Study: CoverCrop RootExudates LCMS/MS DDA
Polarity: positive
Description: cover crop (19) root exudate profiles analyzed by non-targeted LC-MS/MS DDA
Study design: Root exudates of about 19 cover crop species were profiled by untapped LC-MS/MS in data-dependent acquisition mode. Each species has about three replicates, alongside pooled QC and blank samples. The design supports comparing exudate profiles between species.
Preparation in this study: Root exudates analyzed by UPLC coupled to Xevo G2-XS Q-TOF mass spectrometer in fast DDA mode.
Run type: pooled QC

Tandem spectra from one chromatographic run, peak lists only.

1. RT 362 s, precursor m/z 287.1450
171.0562	6
175.0484	4
175.0599	13
190.0742	24
204.9810	5
229.0968	32
230.1065	6
257.1270	7
272.1535	100
273.1617	5

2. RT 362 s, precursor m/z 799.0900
383.0223	22
385.9692	21
386.9789	38
444.0235	10
445.0194	100
445.0378	35
446.0251	17
446.0449	10
485.0678	9
503.0679	51

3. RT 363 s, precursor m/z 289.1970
112.1124	100
113.1161	10
122.0974	13
150.1303	50
161.0580	12
162.1280	10
189.1440	14
208.1315	55
208.1442	27
271.2122	12

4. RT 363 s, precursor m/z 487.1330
113.0231	15
149.0251	65
161.0824	14
171.0656	100
207.0671	63
229.0363	31
247.1178	16
265.1100	52
279.1417	9
297.0708	11

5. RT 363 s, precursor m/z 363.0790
149.0235	100
150.0261	6
189.0554	13
207.0657	30

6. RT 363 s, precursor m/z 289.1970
91.0534	8
112.1109	35
112.1178	20
150.1290	16
154.0515	10
162.1298	14
189.1339	8
190.1241	8
208.1329	100
221.0840	13

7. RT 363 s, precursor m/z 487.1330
113.0241	12
149.0248	75
171.0664	100
189.0761	15
206.0514	14
207.0663	60
211.0280	13
229.0493	14
247.1177	24
265.1082	39

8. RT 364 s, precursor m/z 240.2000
158.1561	27
196.1076	11
196.1171	14
197.1212	29
210.1291	100
211.1324	57
212.1393	12
224.1413	32
224.1529	15
225.1500	44

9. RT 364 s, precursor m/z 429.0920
121.0295	5
149.0242	100
150.0290	6
189.0544	8
205.0522	35
207.0658	17
223.0644	6
297.0395	22
355.0836	6
371.0779	6

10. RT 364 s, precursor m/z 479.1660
149.0248	25
207.0660	28
265.1063	31
293.1374	36
337.1231	37
338.1298	18
406.2206	100
406.7188	43
435.2014	97
436.2038	24

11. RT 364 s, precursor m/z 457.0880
149.0240	100
149.0708	39
175.0008	16
175.0088	8
189.0547	28
193.0146	8
207.0649	15
233.0496	15
381.0636	69
399.1737	7

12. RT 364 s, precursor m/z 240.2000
158.1579	7
182.0971	11
196.1114	39
197.1238	17
198.1278	8
210.1277	51
210.1375	18
211.1349	100
224.1453	32
225.1513	22

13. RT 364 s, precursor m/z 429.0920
121.0265	6
149.0237	100
189.0532	7
189.0616	8
205.0504	37
205.0621	11
207.0659	15
297.0403	32
355.0805	6
371.0703	6

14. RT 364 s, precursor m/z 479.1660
128.1441	10
229.0471	9
265.1052	19
293.1332	13
293.1466	9
337.1320	33
406.2177	80
406.7185	22
435.2020	100
436.2022	22

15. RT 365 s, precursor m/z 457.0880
149.0238	100
149.0330	21
149.0687	37
149.0774	26
175.0066	33
189.0570	45
207.0694	16
233.0975	22
381.0621	55
399.1657	17

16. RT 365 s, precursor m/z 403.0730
149.0232	57
207.0658	100
208.0713	23
229.0562	39
247.0570	63
255.0858	24
258.1546	21
262.1191	22
265.1099	70
385.2009	31

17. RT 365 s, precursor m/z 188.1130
79.0559	61
83.0840	10
91.0563	11
105.0730	13
106.0663	100
115.0618	10
119.0885	10
127.0632	9
159.0814	11
174.0717	18

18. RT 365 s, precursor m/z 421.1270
149.0238	99
170.1167	9
189.0544	20
207.0655	100
208.0692	11
247.0676	9
256.1578	17
265.1084	67
266.1075	15
363.1389	11

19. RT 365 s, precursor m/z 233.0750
79.0545	25
91.0563	10
98.0949	16
103.0150	15
106.0657	100
143.0876	11
175.1089	11
188.1434	10
191.0773	19
217.1471	10

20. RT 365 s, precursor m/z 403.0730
99.0428	16
114.0907	18
149.0247	33
157.0846	20
207.0686	100
247.0604	54
255.0880	22
265.1010	23
331.2084	21
363.1738	17

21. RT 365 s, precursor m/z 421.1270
149.0246	97
157.0488	20
189.0564	20
198.1132	23
207.0675	100
215.1284	12
216.1259	10
256.1539	31
265.1051	41
361.1732	9

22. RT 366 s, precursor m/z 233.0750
79.0541	17
103.0196	16
105.0757	22
106.0660	100
106.0747	15
133.0699	13
145.9109	14
188.1475	32
191.0849	20
204.0931	21

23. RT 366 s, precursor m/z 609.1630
114.0900	10
228.1649	17
381.1205	13
403.0981	100
404.1051	10
481.8683	20
493.1711	86
494.1755	22
538.4008	21
548.6653	10

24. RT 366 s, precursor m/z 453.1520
87.0435	5
103.0407	5
113.0228	42
113.0323	7
114.0914	4
171.0656	100
172.0727	6
341.2528	5
371.1684	5

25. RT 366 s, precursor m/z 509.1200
112.1153	91
114.0904	53
114.0976	50
149.0250	100
207.0657	78
363.1394	54
373.6866	49
399.2092	62
491.2075	52
492.1651	86

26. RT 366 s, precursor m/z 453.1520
103.0409	5
113.0234	32
113.0341	6
114.0961	8
149.0196	6
149.0278	6
171.0664	100
172.0693	4
207.0710	5

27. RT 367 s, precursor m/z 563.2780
144.0873	9
149.0159	12
149.0239	10
149.0325	10
207.0651	100
339.1973	7
377.0898	7
439.7933	9
516.0463	7
545.3303	8

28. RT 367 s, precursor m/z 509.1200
112.1139	66
114.0918	44
149.0261	100
157.0456	45
196.1679	52
207.0669	66
265.1099	52
285.0825	50
379.7762	69
439.7457	63

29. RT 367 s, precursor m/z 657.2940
112.1160	32
114.0995	28
145.0520	38
149.0244	31
207.0662	35
501.2073	34
509.2977	100
537.1216	34
594.9605	39
604.9628	60

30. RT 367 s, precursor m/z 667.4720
265.1134	30
305.1926	37
484.2036	31
538.4067	31
545.9022	32
594.9443	32
601.9235	50
602.4330	57
658.4825	80
658.9813	100
